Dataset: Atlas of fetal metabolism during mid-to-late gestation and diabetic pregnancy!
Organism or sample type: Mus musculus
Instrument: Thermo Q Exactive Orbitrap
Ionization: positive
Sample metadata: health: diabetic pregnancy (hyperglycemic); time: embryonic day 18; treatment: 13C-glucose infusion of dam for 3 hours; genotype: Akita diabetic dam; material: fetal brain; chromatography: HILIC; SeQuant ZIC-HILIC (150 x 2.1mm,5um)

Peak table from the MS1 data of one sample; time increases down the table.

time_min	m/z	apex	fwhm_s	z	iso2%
19.10	776.609	1.3e4	51	-	-
19.10	578.696	1.3e4	51	-	-
19.10	250.037	1.2e4	68	-	-
19.10	782.617	1.2e4	55	-	-
19.10	840.609	1.1e4	45	-	-
19.10	691.680	1.1e4	41	-	-
19.10	719.643	8.1e3	34	-	-
19.10	780.610	8.0e3	20	-	-
19.10	250.006	7.6e3	55	-	-
19.10	769.622	7.0e3	20	-	-
19.15	176.884	1.6e4	31	-	-
19.15	614.653	5.8e3	41	-	-
19.21	619.688	8.8e3	48	-	-
19.26	592.723	6.1e3	27	-	-
19.38	128.070	6.9e3	214	-	-
19.44	212.114	1.1e4	14	-	-
19.44	112.076	5.4e3	31	-	-
19.56	198.006	6.1e3	41	-	-
19.56	500.700	5.6e3	20	-	-
19.56	129.066	5.2e3	31	-	-
19.61	536.666	8.0e3	27	-	-
19.61	260.898	7.5e3	58	-	-
19.61	404.777	5.9e3	48	-	-
19.67	336.809	2.1e4	41	-	-
19.67	290.831	2.0e4	38	-	-
19.67	372.777	1.9e4	34	-	-
19.67	454.723	1.3e4	34	-	-
19.67	418.755	1.3e4	34	-	-
19.67	520.692	1.2e4	27	-	-
19.67	387.962	9.8e3	65	-	-
19.67	402.781	7.8e3	31	-	-
19.67	456.719	6.9e3	20	-	-
19.67	136.105	5.7e3	45	-	-
19.67	228.885	5.5e3	27	-	-
19.67	280.843	4.9e3	20	-	-
19.72	254.864	2.9e4	45	-	-
19.72	234.864	2.8e4	38	-	-
19.72	292.829	9.1e3	31	-	-
19.72	374.774	7.3e3	31	-	-
19.72	145.097	6.3e3	211	-	-
19.72	250.807	5.5e3	20	-	-
19.72	135.080	5.4e3	183	-	-
19.72	334.787	5.4e3	14	-	-
19.72	277.198	5.0e3	27	-	-
19.78	250.842	2.4e4	41	-	-
19.78	332.788	1.4e4	38	-	-
19.78	174.895	1.2e4	76	-	-
19.78	332.841	1.1e4	27	-	-
19.78	440.745	6.2e3	27	-	-
19.84	212.131	3.5e4	62	-	-
19.84	212.178	2.9e4	45	-	-
19.84	194.876	2.7e4	82	-	-
19.84	274.857	2.1e4	28	-	-
19.84	212.015	1.7e4	17	-	-
19.84	320.836	1.6e4	41	-	-
19.84	356.802	1.6e4	41	-	-
19.84	216.909	1.4e4	75	-	-
19.84	438.749	1.3e4	41	-	-
19.84	236.863	1.1e4	38	-	-
19.84	250.896	1.1e4	38	-	-
19.84	212.851	1.0e4	38	-	-
19.84	154.917	8.3e3	72	-	-
19.84	376.801	7.6e3	20	-	-
19.84	235.902	6.4e3	38	-	-
19.84	294.885	6.1e3	21	-	-
19.84	252.840	5.4e3	20	-	-
19.84	504.719	5.3e3	17	-	-
19.89	152.920	3.3e4	82	-	-
19.89	238.890	2.1e4	38	-	-
19.89	316.814	1.5e4	34	-	-
19.89	316.867	1.0e4	18	-	-
19.89	428.821	9.3e3	28	-	-
19.89	422.774	9.1e3	31	-	-
19.89	244.883	9.1e3	28	-	-
19.89	410.818	7.8e3	17	-	-
19.89	276.855	7.8e3	21	-	-
19.89	212.911	7.1e3	34	-	-
19.95	218.891	3.9e4	28	1	31
19.95	234.869	2.3e4	28	-	-
19.95	212.075	1.3e4	17	-	-
19.95	328.864	1.2e4	24	-	-
19.95	196.878	1.0e4	31	-	-
19.95	372.862	6.3e3	14	-	-
19.95	139.978	6.3e3	35	-	-
20.01	266.865	2.5e4	28	-	-
20.01	272.032	2.5e4	35	-	-
20.01	156.945	2.5e4	38	-	-
20.01	258.883	1.9e4	24	-	-
20.01	222.916	1.5e4	32	-	-
20.01	300.840	1.3e4	24	-	-
20.01	394.844	1.1e4	21	-	-
20.01	235.956	1.0e4	35	-	-
20.01	200.935	8.9e3	31	-	-
20.01	228.006	8.7e3	32	-	-
20.01	278.911	7.7e3	35	-	-
20.01	290.917	6.9e3	38	-	-
20.01	461.137	6.2e3	28	-	-
20.01	322.902	6.1e3	35	-	-
20.01	306.857	6.0e3	14	-	-
20.01	218.041	5.7e3	28	-	-
20.07	142.026	2.8e4	69	-	-
20.07	136.946	2.8e4	38	-	-
20.07	178.902	2.5e4	38	-	-
20.07	146.925	1.6e4	35	-	-
20.07	219.929	1.4e4	35	-	-
20.07	211.957	1.4e4	35	-	-
20.07	158.922	1.3e4	32	-	-
20.07	234.922	1.2e4	32	-	-
20.07	312.899	1.1e4	35	-	-
20.07	244.924	8.7e3	28	-	-
20.07	196.937	6.7e3	18	-	-
20.07	356.014	6.1e3	18	-	-
20.07	500.867	6.0e3	25	-	-
20.07	266.906	5.9e3	21	-	-
20.07	312.024	5.0e3	18	-	-
20.07	182.948	5.0e3	18	-	-
20.13	209.068	7.5e4	69	1	7
20.13	184.920	5.0e4	35	-	-
20.13	202.917	3.8e4	32	-	-
20.13	218.895	2.7e4	45	-	-
20.13	212.136	1.7e4	18	-	-
20.13	289.933	1.4e4	35	-	-
20.13	284.866	1.1e4	39	-	-
20.13	356.888	1.1e4	45	-	-
20.13	180.904	1.1e4	35	-	-
20.13	212.069	9.9e3	62	-	-
20.13	204.915	9.2e3	32	-	-
20.13	308.881	9.1e3	31	-	-
20.13	212.940	6.5e3	28	-	-
20.13	390.876	6.4e3	42	-	-
20.13	214.935	5.0e3	18	-	-
20.19	212.061	4.4e4	73	-	-
20.19	212.175	3.1e4	28	-	-
20.19	242.909	1.8e4	35	-	-
20.19	250.891	1.3e4	31	-	-
20.19	312.891	6.7e3	21	-	-
20.19	438.837	6.2e3	38	-	-
20.19	434.866	6.1e3	18	-	-
20.19	152.923	5.9e3	14	-	-
20.19	367.910	5.2e3	18	-	-
20.19	88.058	5.1e3	104	-	-
20.25	378.872	1.0e4	118	-	-
20.25	221.073	4.1e3	24	-	-
20.42	142.948	2.2e4	172	-	-
20.42	89.071	5.8e3	211	-	-
20.42	101.060	4.6e3	21	-	-
20.42	110.060	4.5e3	31	-	-
20.42	177.148	4.4e3	49	-	-
20.48	164.930	1.4e4	141	-	-
20.48	328.909	5.0e3	52	-	-
20.54	84.045	4.5e3	38	-	-
20.60	164.066	2.0e5	183	1	14
20.60	139.017	1.7e5	193	-	-
20.60	143.039	1.5e5	204	1	-
20.60	123.040	1.2e5	193	-	-
20.60	128.953	1.1e5	179	-	-
20.60	217.179	9.9e4	655	-	-
20.60	197.016	8.9e4	175	-	-
20.60	212.013	4.9e4	49	-	-
20.60	168.946	4.9e4	175	-	-
20.60	195.982	4.5e4	159	-	-
20.60	97.992	4.5e4	173	-	-
20.60	180.044	4.4e4	186	-	-
20.60	219.982	4.3e4	162	-	-
20.60	140.971	4.1e4	156	-	-
20.60	142.005	3.7e4	159	-	-
20.60	198.000	3.6e4	182	-	-
20.60	296.925	3.2e4	165	-	-
20.60	212.076	2.7e4	31	-	-
20.60	274.993	2.7e4	178	-	-
20.60	218.948	2.6e4	159	-	-
20.60	226.936	2.6e4	159	-	-
20.60	163.029	2.1e4	214	-	-
20.60	340.914	2.0e4	165	-	-
20.60	228.950	1.6e4	159	-	-
20.60	268.892	1.5e4	159	-	-
20.60	206.943	1.5e4	152	-	-
20.60	162.045	1.5e4	217	-	-
20.60	362.896	1.4e4	152	-	-
20.60	269.003	1.3e4	161	-	-
20.60	221.017	1.2e4	149	-	-
20.60	262.937	1.1e4	149	-	-
20.60	222.946	1.1e4	149	-	-
20.60	215.102	1.1e4	216	-	-
20.60	406.886	1.0e4	145	-	-
20.60	180.002	1.0e4	152	-	-
20.60	184.961	9.5e3	156	-	-
20.60	256.983	9.2e3	145	-	-
20.60	304.936	9.1e3	141	-	-
20.60	308.090	9.0e3	183	-	-
20.60	196.117	8.9e3	200	-	-
20.60	174.013	8.6e3	149	-	-
20.60	294.055	8.6e3	145	-	-
20.60	384.904	8.5e3	149	-	-
20.60	422.862	8.3e3	159	-	-
20.60	180.086	8.3e3	176	-	-
20.60	264.933	8.2e3	138	-	-
20.60	188.941	8.1e3	155	-	-
20.60	314.048	7.7e3	145	-	-
20.60	258.928	7.6e3	145	-	-
20.60	298.921	7.5e3	141	-	-
20.60	201.159	7.4e3	176	-	-
20.60	437.897	7.4e3	141	-	-
20.60	214.939	7.4e3	45	-	-
20.60	223.954	7.2e3	149	-	-
20.60	280.983	7.1e3	35	-	-
20.60	200.950	6.9e3	131	-	-
20.60	224.941	6.9e3	31	-	-
20.60	321.911	6.8e3	163	-	-
20.60	484.893	6.6e3	94	-	-
20.60	225.122	6.6e3	59	-	-
20.60	255.231	6.4e3	42	-	-
20.60	370.232	6.4e3	79	-	-
20.60	284.196	6.4e3	21	-	-
20.60	125.096	6.1e3	80	-	-
20.60	384.219	6.1e3	73	-	-
20.60	232.117	6.0e3	69	-	-
20.60	125.019	6.0e3	138	-	-
20.60	118.050	6.0e3	176	-	-
20.60	216.159	5.7e3	194	-	-
20.60	161.050	5.7e3	42	-	-
20.60	171.120	5.7e3	70	-	-
20.60	299.955	5.5e3	138	-	-
20.60	360.901	5.5e3	128	-	-
20.60	447.345	5.4e3	118	-	-
20.60	156.990	5.1e3	35	-	-
20.60	155.143	5.1e3	83	-	-
20.65	145.018	1.9e4	358	-	-
20.65	212.071	1.7e4	28	-	-
20.65	180.964	9.4e3	156	-	-
20.65	208.154	5.0e3	63	-	-
20.71	196.966	1.3e4	159	-	-
20.71	200.201	4.1e3	21	-	-
20.77	296.917	6.0e3	63	-	-
20.77	219.989	5.0e3	42	-	-
20.82	292.907	8.2e3	152	-	-
20.82	170.153	5.8e3	49	-	-
20.88	147.112	6.3e3	180	-	-
20.88	230.174	4.6e3	21	-	-
20.88	304.986	4.5e3	21	-	-
20.88	118.100	4.2e3	21	-	-
20.94	278.927	6.6e3	142	-	-
20.94	122.096	4.9e3	48	-	-
21.00	212.175	5.0e4	21	-	-
21.00	274.943	1.6e4	168	-	-
21.00	300.922	1.0e4	162	-	-
21.00	221.073	4.4e3	28	-	-
21.06	198.961	1.2e4	155	-	-
21.06	281.944	4.5e3	21	-	-
21.11	250.932	7.0e3	149	-	-
21.17	94.065	5.4e3	107	-	-
21.17	138.055	4.8e3	28	-	-
21.23	359.921	1.0e4	152	-	-
21.23	306.927	6.9e3	149	-	-
21.23	223.979	5.4e3	41	-	-
21.29	125.038	1.5e4	180	-	-
21.29	282.924	8.0e3	138	-	-
21.29	217.949	7.7e3	141	-	-
21.29	116.107	5.0e3	118	-	-
21.29	127.112	5.0e3	31	-	-
21.35	155.990	7.1e3	152	-	-
21.35	154.086	4.4e3	21	-	-
21.40	212.131	3.6e4	58	-	-
21.40	201.972	5.6e3	118	-	-
21.40	179.010	5.4e3	62	-	-
21.40	226.107	4.9e3	31	-	-
21.40	155.070	4.8e3	24	-	-
21.40	193.143	4.3e3	24	-	-
21.46	273.959	5.2e4	172	-	-
21.46	218.984	6.4e3	148	-	-
21.52	212.075	1.5e4	65	-	-
21.52	162.070	7.6e3	173	-	-
21.52	216.047	7.2e3	145	-	-
21.52	354.034	5.6e3	124	-	-
21.52	206.102	5.6e3	176	-	-
21.57	370.981	4.5e3	38	-	-
21.63	119.039	1.3e5	217	-	-
21.63	199.995	3.0e4	155	-	-
21.63	124.043	8.7e3	69	-	-
21.63	140.021	6.9e3	176	-	-
21.63	118.005	6.4e3	149	-	-
21.63	139.075	5.3e3	131	-	-
21.63	341.937	4.9e3	69	-	-
21.63	201.148	4.5e3	31	-	-
21.69	127.075	6.2e3	193	-	-
21.69	180.101	5.3e3	21	-	-
21.75	164.091	8.4e3	214	-	-
21.75	88.058	5.9e3	86	-	-
21.75	171.120	5.1e3	76	-	-
21.81	173.016	2.6e4	159	-	-
21.81	188.024	5.2e3	38	-	-
21.81	207.072	5.1e3	24	-	-
21.81	255.231	4.6e3	45	-	-
21.81	178.099	4.2e3	24	-	-
21.81	332.052	4.2e3	31	-	-
21.86	247.982	1.9e4	155	-	-
21.86	124.041	1.3e4	176	-	-
21.86	99.055	4.9e3	124	-	-
21.86	214.939	4.8e3	72	-	-
21.92	259.962	7.3e3	149	-	-
21.92	127.112	4.7e3	42	-	-
21.98	141.050	5.2e4	196	-	-
21.98	212.054	2.0e4	75	-	-
21.98	251.977	1.8e4	175	-	-
21.98	215.973	1.8e4	155	-	-
21.98	143.070	6.7e3	200	-	-
21.98	116.002	5.8e3	117	-	-
21.98	375.924	4.7e3	76	-	-
21.98	193.143	4.7e3	55	-	-
22.03	178.968	1.9e4	152	-	-
22.03	260.997	1.1e4	149	-	-
22.03	113.060	7.9e3	565	-	-
22.03	108.081	5.8e3	214	-	-
22.03	254.063	5.7e3	138	-	-
22.03	100.039	5.0e3	76	-	-
22.03	84.045	4.9e3	86	-	-
22.03	198.016	4.8e3	41	-	-
22.03	260.942	4.3e3	28	-	-
22.03	201.993	4.1e3	38	-	-
22.09	212.010	2.5e4	48	-	-
22.09	212.117	1.6e4	28	-	-
22.09	156.002	1.5e4	145	-	-
22.09	102.013	7.5e3	203	-	-
22.09	274.958	6.8e3	138	-	-
22.09	175.107	4.5e3	45	-	-
22.15	250.993	3.1e4	172	-	-
22.15	291.067	2.1e4	165	-	-
22.15	120.023	1.5e4	210	-	-
22.15	203.006	9.5e3	152	-	-
22.15	281.969	7.1e3	125	-	-
22.15	271.089	6.8e3	141	-	-
22.15	257.966	6.1e3	89	-	-
22.15	217.006	5.9e3	107	-	-
22.15	174.076	4.5e3	28	-	-
22.21	121.019	2.3e4	214	-	-
22.21	95.040	1.3e4	163	-	-
22.21	139.029	1.3e4	183	-	-
22.21	277.957	1.0e4	159	-	-
22.21	337.939	9.1e3	152	-	-
22.21	403.936	8.5e3	141	-	-
22.21	225.019	6.4e3	104	-	-
22.21	187.107	6.2e3	93	-	-
22.21	164.024	4.6e3	83	-	-
22.26	212.179	3.1e4	31	-	-
22.26	195.977	1.9e4	151	-	-
22.26	282.972	1.6e4	144	-	-
22.26	218.182	1.1e4	498	-	-
22.26	203.993	1.1e4	152	-	-
22.26	199.979	1.0e4	152	-	-
22.26	219.971	8.1e3	145	-	-
22.26	325.959	8.1e3	149	-	-
22.26	159.007	6.9e3	121	-	-
22.26	223.050	5.9e3	183	-	-
22.26	100.024	5.5e3	163	-	-
22.26	437.923	4.4e3	28	-	-
22.32	166.046	9.0e4	221	-	-
22.32	192.159	6.1e3	166	-	-
22.32	145.086	4.7e3	51	-	-
22.32	137.080	4.2e3	17	-	-
22.38	174.000	2.5e4	166	-	-
22.38	233.967	1.4e4	172	-	-
22.38	168.043	1.4e4	214	-	-
22.38	242.157	9.5e3	231	-	-
22.38	188.024	5.0e3	24	-	-
22.44	182.023	6.3e4	214	-	-
22.44	212.136	2.2e4	102	-	-
22.44	140.997	1.6e4	214	-	-
22.44	157.028	1.5e4	180	-	-
22.44	245.019	1.2e4	152	-	-
22.44	143.030	7.3e3	194	-	-
22.44	263.960	7.0e3	48	-	-
22.44	419.913	5.5e3	100	-	-
22.44	304.986	5.1e3	55	-	-
22.44	80.050	4.0e3	31	-	-
22.49	167.046	1.1e4	217	-	-
22.49	143.048	8.1e3	169	-	-
22.49	121.973	5.8e3	145	-	-
22.55	135.066	4.7e4	193	-	-
22.61	122.006	5.0e4	162	-	-
22.61	197.008	1.7e4	135	-	-
22.61	223.985	8.6e3	145	-	-
22.61	142.051	6.6e3	156	-	-
22.61	82.014	6.5e3	159	-	-
22.61	284.987	5.0e3	41	-	-
22.66	186.944	5.7e4	162	-	-
22.66	120.972	5.0e4	162	-	-
22.66	137.983	4.6e4	162	-	-
22.66	202.921	4.1e4	159	-	-
22.66	162.929	3.7e4	159	-	-
22.66	274.056	3.0e4	154	-	-
22.66	203.955	3.0e4	162	-	-
22.66	275.090	2.7e4	151	-	-
22.66	163.032	2.5e4	162	-	-
22.66	290.034	2.2e4	158	-	-
22.66	136.949	2.2e4	159	-	-
22.66	356.005	1.5e4	27	-	-
22.66	239.963	1.5e4	141	-	-
22.66	96.957	1.5e4	155	-	-
22.66	261.945	9.5e3	145	-	-
22.66	200.931	9.1e3	131	-	-
